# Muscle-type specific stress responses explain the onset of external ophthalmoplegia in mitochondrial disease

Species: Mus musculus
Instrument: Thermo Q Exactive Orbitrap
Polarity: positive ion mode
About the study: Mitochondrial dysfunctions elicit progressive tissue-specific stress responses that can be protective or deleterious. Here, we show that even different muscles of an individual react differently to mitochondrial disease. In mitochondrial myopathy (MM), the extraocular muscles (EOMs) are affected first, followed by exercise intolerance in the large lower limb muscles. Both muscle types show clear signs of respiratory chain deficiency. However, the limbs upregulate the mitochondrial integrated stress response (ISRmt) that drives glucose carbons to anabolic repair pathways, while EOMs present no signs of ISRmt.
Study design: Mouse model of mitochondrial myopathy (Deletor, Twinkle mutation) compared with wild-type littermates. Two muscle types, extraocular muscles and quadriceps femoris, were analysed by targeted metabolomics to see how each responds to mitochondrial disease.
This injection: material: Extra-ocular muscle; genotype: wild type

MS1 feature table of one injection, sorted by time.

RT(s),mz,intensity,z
176,229.155,1.3e6,-
176,288.217,1.3e6,-
176,203.139,1.2e6,-
176,59.049,1.2e6,-
176,137.060,1.1e6,-
176,224.149,1.1e6,-
176,215.139,1.1e6,-
176,207.123,1.0e6,-
176,238.128,9.3e5,-
176,548.201,8.6e5,-
176,215.092,8.5e5,-
176,152.071,7.7e5,-
176,81.070,7.5e5,-
176,123.080,7.1e5,-
176,194.081,6.5e5,-
176,125.096,6.3e5,-
176,185.092,5.8e5,-
176,154.086,5.7e5,-
176,145.086,5.2e5,-
176,136.076,4.9e5,-
176,279.137,4.8e5,-
176,206.085,4.5e5,-
176,336.165,4.3e5,-
176,192.077,4.1e5,-
176,171.065,3.9e5,-
176,164.071,3.8e5,-
176,275.197,3.8e5,-
176,109.065,3.7e5,-
176,332.243,3.6e5,-
176,126.091,3.2e5,-
178,260.186,1.8e6,1
178,148.043,1.4e6,-
178,132.102,1.1e6,-
178,144.102,1.1e6,-
178,148.060,9.4e5,-
178,93.055,9.0e5,-
178,180.066,7.3e5,-
178,251.149,6.8e5,-
178,192.069,6.8e5,-
178,210.089,5.7e5,-
178,131.082,5.6e5,-
178,131.070,5.5e5,-
178,185.129,5.0e5,-
178,192.123,4.8e5,-
178,111.080,4.6e5,-
178,297.145,4.4e5,-
178,232.227,4.4e5,-
178,130.050,4.4e5,-
178,84.081,4.3e5,-
178,250.129,4.0e5,-
178,201.123,3.5e5,-
178,75.044,3.5e5,-
178,440.204,3.4e5,-
178,67.054,2.8e5,-
178,140.071,2.7e5,-
178,147.065,2.5e5,-
179,223.118,1.5e6,-
179,322.142,7.7e5,-
179,172.097,5.3e5,-
179,72.081,4.7e5,-
179,104.107,4.4e5,-
179,233.186,4.3e5,-
179,82.065,4.2e5,-
179,175.097,4.2e5,-
179,150.113,4.0e5,-
179,239.079,3.2e5,-
179,71.049,3.1e5,-
179,716.474,2.6e5,-
179,203.103,2.1e5,-
179,149.023,2.0e5,-
180,69.070,2.4e6,1
180,206.139,8.9e5,-
180,110.096,3.2e5,-
180,163.097,3.0e5,-
180,183.030,2.8e5,-
180,153.127,2.4e5,-
181,176.092,7.6e5,-
181,146.060,2.5e5,-
181,336.326,2.2e5,-
182,99.044,3.9e5,-
182,149.081,2.0e5,-
182,301.113,1.7e5,-
182,192.102,1.6e5,-
182,134.096,1.5e5,-
182,211.152,1.3e5,-
183,343.172,2.0e6,1
183,116.071,4.9e5,-
183,159.065,4.2e5,-
183,160.076,4.2e5,-
183,336.070,4.1e5,-
183,134.081,3.4e5,-
183,186.185,3.3e5,-
183,164.092,1.9e5,-
183,320.096,1.7e5,-
183,123.057,1.6e5,-
183,144.138,1.5e5,-
185,226.084,1.4e6,-
185,102.091,1.2e6,-
185,156.102,8.6e5,-
185,110.060,7.2e5,-
185,298.097,4.0e5,-
185,113.107,2.5e5,-
185,192.229,1.9e5,-
185,117.102,1.8e5,-
185,192.131,1.8e5,-
185,278.233,1.3e5,-
186,250.051,5.2e5,-
186,214.091,5.1e5,-
186,199.108,1.6e5,-
187,59.061,2.4e6,-
187,139.123,2.4e5,-
187,247.173,1.8e5,-
187,99.092,1.7e5,-
187,177.102,1.5e5,-
187,742.498,1.4e5,-
188,112.087,4.8e5,-
188,139.018,3.9e5,-
188,97.991,1.8e5,-
188,199.073,1.4e5,-
188,140.143,1.3e5,-
189,299.258,1.5e5,-
189,334.186,1.2e5,-
190,146.980,3.0e5,-
190,164.067,1.8e5,-
190,195.138,1.6e5,-
190,378.071,1.2e5,-
192,86.060,4.7e5,-
192,123.040,2.8e5,-
192,205.143,2.6e5,-
192,139.050,2.1e5,-
192,143.082,2.0e5,-
192,132.077,1.5e5,-
192,361.196,1.1e5,-
193,194.085,1.3e6,-
193,234.077,4.4e5,-
193,180.159,1.2e5,-
193,347.225,1.1e5,-
193,235.154,1.1e5,-
194,59.061,2.2e6,-
194,169.076,2.2e5,-
194,242.100,1.2e5,-
194,233.186,1.1e5,-
195,224.128,1.3e6,-
195,58.065,3.0e5,-
195,120.091,1.3e5,-
195,111.092,1.1e5,-
196,192.152,4.4e5,-
196,218.196,1.8e5,-
196,64.016,1.3e5,-
197,329.005,4.2e5,-
197,214.155,2.0e5,-
197,196.080,1.1e5,-
197,131.162,1.1e5,-
199,229.199,1.2e5,-
199,118.123,1.2e5,-
199,206.081,1.1e5,-
200,280.175,1.8e5,-
200,210.197,1.4e5,-
201,90.091,1.7e5,-
201,115.123,1.6e5,-
201,218.176,1.1e5,-
202,124.059,2.4e6,-
202,123.050,3.6e5,-
202,182.048,1.6e5,-
202,205.126,1.5e5,-
202,182.165,1.4e5,-
202,218.125,1.2e5,-
202,227.087,1.1e5,-
203,128.107,2.1e6,-
203,218.200,6.9e5,-
203,181.018,1.4e5,-
203,218.297,1.3e5,-
203,170.089,1.3e5,-
203,279.137,1.2e5,-
204,233.194,2.9e5,-
204,161.117,1.4e5,-
204,199.037,1.1e5,-
204,228.123,1.1e5,-
206,208.133,1.7e5,-
206,284.197,1.4e5,-
206,204.069,1.1e5,-
207,59.061,2.0e6,-
207,82.053,1.4e6,-
207,123.050,5.7e5,-
207,136.022,5.0e5,-
207,176.165,3.3e5,-
207,378.071,2.4e5,-
207,188.100,1.8e5,-
207,303.120,1.6e5,-
207,420.161,1.2e5,-
207,98.984,1.1e5,-
208,255.065,3.6e5,-
208,162.058,2.6e5,-
208,302.232,1.1e5,-
209,150.066,1.1e5,-
209,250.128,1.1e5,-
210,89.060,9.6e5,-
210,223.056,6.5e5,1
210,248.222,4.1e5,-
210,224.185,2.4e5,-
210,57.070,1.5e5,-
210,227.175,1.5e5,-
210,147.055,1.2e5,-
211,88.076,8.7e5,-
211,219.209,2.7e5,-
211,244.091,1.9e5,-
211,120.056,1.4e5,-
211,218.295,1.1e5,-
211,215.091,1.1e5,-
213,327.008,4.3e5,-
213,202.169,2.1e5,-
213,235.154,1.2e5,-
213,164.045,1.1e5,-
214,123.052,1.3e6,-
214,303.074,7.3e5,-
214,218.203,6.9e5,-
214,200.201,3.3e5,-
214,123.040,2.2e5,-
214,123.068,1.9e5,-
214,391.284,1.9e5,-
214,212.118,1.6e5,-
214,106.029,1.4e5,-
214,114.055,1.4e5,-
214,83.056,1.3e5,-
214,328.152,1.2e5,-
215,123.018,2.5e5,-
215,296.207,1.2e5,-
215,178.159,1.1e5,-
216,123.050,9.4e5,-
216,123.091,2.3e5,-
216,419.315,2.2e5,-
216,132.077,1.3e5,-
216,191.103,1.3e5,-
217,123.061,5.1e5,-
217,204.186,2.0e5,-
217,123.046,1.9e5,-
217,265.069,1.4e5,-
217,195.077,1.2e5,-
218,243.088,8.7e5,-
218,371.315,1.9e5,-
218,95.024,1.2e5,-
220,69.045,2.3e6,-
220,245.100,2.2e5,-
220,78.034,1.3e5,-
221,96.044,6.2e5,-
221,123.041,1.6e5,-
221,246.219,1.5e5,-
221,131.090,1.4e5,-
221,181.122,1.3e5,-
222,123.051,9.2e5,-
223,196.170,7.9e5,-
223,123.069,1.9e5,-
223,175.087,1.2e5,-
223,203.176,1.2e5,-
224,194.081,1.4e5,-
224,388.342,1.1e5,-
225,166.107,3.9e5,-
228,96.044,7.2e5,-
229,204.196,1.7e5,-
229,123.080,1.4e5,-
229,123.066,1.2e5,-
230,123.046,1.6e5,-
231,123.059,8.6e5,-
231,204.187,4.0e5,-
231,174.022,1.2e5,-
231,124.097,1.1e5,-
231,262.144,1.1e5,-
233,249.063,2.6e5,-
233,149.100,1.0e5,-
234,85.065,1.6e5,-
234,161.092,1.2e5,-
235,198.185,2.9e5,-
235,123.042,1.8e5,-
235,239.128,1.2e5,-
235,123.072,1.2e5,-
235,123.080,1.1e5,-
236,138.066,3.7e5,-
236,123.093,2.0e5,-
236,228.232,1.4e5,-
237,102.091,5.5e5,-
237,146.980,4.7e5,-
237,193.134,2.4e5,-
238,313.176,1.9e5,-
238,242.284,1.5e5,-
238,256.165,1.4e5,-
238,227.175,1.4e5,-
238,332.185,1.3e5,-
238,111.055,1.2e5,-
238,279.159,1.2e5,-
238,326.254,1.1e5,-
238,113.071,1.1e5,-
240,82.053,1.9e6,-
240,144.982,9.0e5,-
240,345.238,6.1e5,-
240,125.071,4.5e5,-
240,149.117,4.0e5,-
240,73.016,1.8e5,-
240,127.087,1.3e5,-
241,239.139,1.4e6,-
241,85.064,1.1e6,-
241,214.252,6.5e5,-
242,146.117,5.6e5,-
242,58.065,3.8e5,-
243,124.052,2.4e6,-
243,190.107,2.3e6,-
243,148.043,2.1e6,-
243,186.112,1.9e6,-
243,233.150,1.5e6,-
243,203.139,1.3e6,-
243,201.876,1.2e6,-
243,439.329,1.1e6,-
243,97.040,9.2e5,-
243,155.070,8.6e5,-
243,173.081,8.1e5,-
243,358.207,7.5e5,-
243,215.139,7.1e5,-
243,153.091,6.4e5,-
243,239.106,6.1e5,-
243,80.049,6.1e5,-
243,402.212,5.6e5,-
243,176.164,5.3e5,-
243,71.049,5.1e5,-
243,124.087,5.1e5,-
243,182.154,4.0e5,-
243,79.041,3.2e5,-
243,180.102,3.1e5,-
243,91.667,2.4e5,-
244,260.186,2.2e6,-
244,189.124,2.1e6,-
244,210.089,1.8e6,-
244,253.128,1.7e6,-
244,57.070,1.5e6,-
244,186.149,1.5e6,-
244,157.097,1.3e6,-
244,531.295,1.2e6,-
244,58.065,1.1e6,-
244,164.082,1.0e6,-
244,128.107,9.3e5,-
244,201.951,7.9e5,-
244,62.059,5.8e5,-
244,202.412,5.1e5,-
244,81.070,4.4e5,-
244,136.039,4.3e5,-
244,59.049,4.2e5,-
244,352.197,4.0e5,-
244,95.060,3.2e5,-
245,219.134,1.6e6,-
245,226.129,1.5e6,-
245,202.486,1.0e6,-
245,326.072,8.1e5,-
245,57.069,5.7e5,-
245,202.408,5.4e5,-
245,154.050,4.3e5,-
246,139.050,1.9e6,-
246,319.259,8.5e5,-
246,298.347,7.2e5,-
246,346.347,3.6e5,-
248,198.112,4.8e5,-
248,176.092,3.8e5,-
249,171.993,4.9e5,-
249,178.159,3.8e5,-
250,297.144,6.9e5,-
250,118.123,3.7e5,-
250,304.212,2.3e5,-
250,244.263,2.3e5,-
251,148.133,7.5e5,-
251,140.081,3.2e5,-
251,330.245,3.1e5,-
251,316.212,2.7e5,-
251,140.143,2.4e5,-
251,269.161,2.3e5,-
251,194.139,2.0e5,-
252,207.134,3.0e5,-
252,73.016,1.6e5,-
253,199.073,1.9e6,-
253,204.187,1.3e6,-
253,260.160,6.3e5,-
253,151.097,4.4e5,-
253,208.064,3.5e5,-
253,124.039,3.3e5,-
253,159.065,2.8e5,-
253,147.076,2.4e5,-
253,384.214,2.0e5,-
253,160.108,1.9e5,-
253,239.149,1.6e5,-
253,408.209,1.2e5,-
253,251.091,1.2e5,-
255,116.107,1.1e6,-
255,126.055,6.7e5,-
255,157.086,5.7e5,-
255,136.062,5.2e5,-
255,72.081,4.0e5,-
255,183.042,3.5e5,-
255,167.074,3.0e5,-
255,149.071,3.0e5,-
255,336.165,2.5e5,-
255,154.069,2.3e5,-
255,203.102,2.3e5,-
255,155.081,2.2e5,-
255,150.055,2.2e5,-
